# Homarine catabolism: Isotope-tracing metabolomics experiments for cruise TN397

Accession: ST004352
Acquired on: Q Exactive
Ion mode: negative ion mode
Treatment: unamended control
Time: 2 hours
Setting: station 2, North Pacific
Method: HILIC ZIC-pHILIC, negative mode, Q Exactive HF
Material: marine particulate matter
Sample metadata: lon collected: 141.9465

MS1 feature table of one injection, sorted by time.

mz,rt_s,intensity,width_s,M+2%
176.0934,82,5.9e4,8,-
114.0549,82,4.5e4,14,-
149.0540,82,3.8e4,6,-
185.1541,83,1.6e5,10,-
241.0721,83,7.0e4,13,-
108.0556,84,2.8e5,8,-
134.0713,84,2.1e5,5,-
333.2075,84,1.4e5,14,-
305.1759,84,1.0e5,9,-
263.1655,84,1.0e5,7,-
166.0615,84,9.0e4,5,-
94.0035,84,8.6e4,7,-
188.0573,84,8.3e4,11,-
337.2386,84,7.7e4,10,-
80.0242,84,6.6e4,6,-
203.0933,84,6.6e4,89,-
96.0192,84,6.4e4,10,-
126.0298,84,6.3e4,16,-
271.2279,84,6.0e4,9,-
241.1809,84,5.3e4,8,-
99.0439,84,4.4e4,10,-
69.0082,85,2.8e5,15,-
108.0192,85,2.6e5,7,-
84.0191,85,1.8e5,7,-
377.2336,85,1.5e5,11,-
179.0706,85,1.3e5,5,-
68.0242,85,9.4e4,23,-
307.1918,85,8.5e4,11,-
146.0463,85,6.5e4,55,-
331.1915,85,5.9e4,18,-
118.9914,85,2.2e5,5,-
184.0622,85,1.5e5,9,-
115.0291,85,1.3e5,5,-
142.0401,85,1.2e5,9,-
174.0666,85,8.4e4,53,-
187.1334,85,7.3e4,14,-
199.0733,85,7.3e4,23,-
215.1649,85,6.1e4,9,-
117.9277,85,5.4e4,5,-
134.0543,85,4.5e4,5,-
375.2178,85,4.5e4,8,-
157.0511,86,4.4e5,14,-
186.0779,86,3.6e5,22,-
144.0558,86,2.6e5,6,-
89.0133,86,2.6e5,10,-
146.0714,86,2.3e5,17,-
173.0825,86,2.0e5,22,-
119.0240,86,1.4e5,24,-
187.0619,86,1.2e5,16,-
174.0779,86,1.2e5,12,-
146.0351,86,1.2e5,15,-
133.0397,86,1.2e5,11,-
200.0937,86,1.1e5,23,-
183.0669,86,1.1e5,13,-
165.0774,86,1.1e5,25,-
122.0713,86,1.0e5,12,-
216.0889,86,9.9e4,15,-
191.0932,86,9.6e4,12,-
164.0823,86,8.6e4,6,-
211.9129,86,8.5e4,5,-
349.2023,86,7.9e4,9,-
150.0299,86,7.4e4,10,-
146.0544,86,7.2e4,7,-
249.1497,86,6.8e4,6,-
200.0573,86,6.4e4,8,-
176.0823,86,6.3e4,36,-
201.0888,86,6.3e4,7,-
125.0710,86,6.3e4,38,-
164.0457,86,6.1e4,35,-
329.1759,86,4.7e4,8,-
173.1176,87,2.3e5,7,-
61.0269,87,1.1e5,26,-
167.1070,87,8.5e4,7,-
353.2337,87,7.2e4,9,-
165.0914,87,6.8e4,7,-
237.0890,87,6.7e4,6,-
143.0353,87,6.5e4,7,-
112.9846,87,4.0e4,5,-
148.9517,88,2.5e5,5,-
212.2385,88,7.6e4,12,-
155.1069,88,5.6e4,6,-
112.0142,88,5.4e4,25,-
78.9177,88,4.2e4,16,-
313.1448,89,1.8e5,6,-
213.1493,89,7.5e4,12,-
173.0049,89,6.5e4,5,-
137.0710,89,4.6e4,18,-
123.9683,89,4.3e4,9,-
221.0817,90,1.7e5,7,-
199.0976,90,8.8e4,5,-
288.9976,90,8.7e4,5,-
347.1869,90,7.1e4,13,-
177.0914,91,1.6e5,6,-
61.9981,91,1.2e5,25,-
199.1336,91,7.4e4,7,-
283.6374,91,7.2e4,20,-
164.0571,91,4.2e4,7,-
319.1399,92,3.9e5,8,-
225.0073,92,3.6e5,7,-
210.0592,92,2.5e5,20,-
158.0715,92,1.0e5,14,-
134.0588,92,8.4e4,14,-
196.0625,92,7.5e4,11,-
351.2178,92,7.3e4,16,-
212.8759,92,6.7e4,13,-
155.0355,92,6.5e4,12,-
139.0504,92,5.4e4,4,-
226.9830,92,4.3e4,8,-
208.9897,93,1.6e5,6,-
159.1019,93,8.4e4,11,-
277.1562,93,6.5e4,6,-
61.0368,93,6.2e4,9,-
141.0005,94,1.9e5,18,-
173.0225,94,1.0e5,8,-
61.0272,95,1.2e5,19,-
163.0756,95,1.1e5,7,-
148.1123,95,8.8e4,17,-
179.0344,96,1.7e5,6,-
141.0911,96,7.3e4,6,-
193.0136,96,5.5e4,6,-
243.1716,97,1.5e5,8,-
375.1664,97,1.3e5,7,-
61.0039,97,1.1e5,18,-
143.0704,97,6.6e4,7,-
221.1545,97,5.2e4,8,-
165.0185,98,1.5e5,6,-
216.9653,98,1.2e5,5,-
311.1866,98,6.1e4,6,-
214.9684,98,3.0e5,6,-
76.0028,98,1.4e5,5,-
61.0270,98,1.3e5,6,-
63.9994,98,1.1e5,58,-
185.1177,98,9.0e4,17,-
119.0353,98,8.2e4,18,-
96.0444,98,5.5e4,6,-
129.0297,98,5.0e4,13,-
197.0814,99,3.1e5,7,-
159.0066,99,1.9e5,7,-
135.0554,99,1.5e5,5,-
158.0464,99,1.5e5,6,-
201.1492,99,1.2e5,6,-
225.0891,99,1.1e5,24,-
135.9700,99,1.1e5,54,-
142.0401,99,9.7e4,30,-
115.0291,99,9.6e4,11,-
191.0932,99,6.9e4,28,-
211.2779,99,5.8e4,13,-
61.1153,100,2.9e5,29,-
242.1762,100,1.4e5,7,-
151.0392,100,1.1e5,6,-
114.9351,100,7.4e4,21,-
169.0512,100,7.1e4,6,-
112.0393,100,6.7e4,19,-
157.0113,100,6.4e4,14,-
122.0543,100,6.0e4,9,-
116.0343,100,4.6e4,9,-
137.9396,101,1.5e5,90,-
211.9122,101,8.3e4,12,-
212.2349,101,7.0e4,12,-
89.0416,102,9.8e4,6,-
248.7664,102,5.7e4,12,-
145.0862,103,1.8e5,6,-
171.1019,104,2.5e5,15,-
185.0272,104,6.2e4,5,-
229.1556,105,1.1e5,11,-
226.9755,105,4.2e4,13,-
90.0086,106,2.9e5,12,-
112.9845,106,1.3e5,5,-
153.0912,106,6.4e4,5,-
300.1820,107,2.8e5,8,-
227.0923,107,1.4e5,6,-
179.0343,107,1.1e5,6,-
119.0494,107,4.5e4,5,-
300.1918,107,4.3e4,11,-
125.0597,108,6.4e4,17,-
147.0837,108,6.1e4,5,-
223.0971,108,5.3e4,5,-
80.0106,108,4.0e4,8,-
127.0755,108,3.8e4,7,-
61.0270,109,8.7e4,7,-
117.0198,109,8.6e4,27,-
160.0835,109,7.9e4,11,-
125.0710,109,7.7e4,8,-
169.0863,109,4.7e4,9,-
61.9982,109,1.1e5,6,-
152.0345,109,4.6e4,7,-
211.0972,109,3.9e4,8,-
255.0874,110,3.9e5,7,-
224.9847,110,1.9e5,6,-
187.1335,110,6.4e4,12,-
134.0588,110,6.2e4,30,-
96.0444,110,5.6e4,6,-
154.0865,111,1.1e5,45,-
121.0590,111,6.0e4,12,-
179.0379,112,3.2e5,5,-
137.0235,112,2.5e5,6,-
129.0547,112,2.5e5,12,-
199.0067,112,9.3e4,6,-
213.0890,112,8.7e4,8,-
199.0977,112,5.9e4,7,-
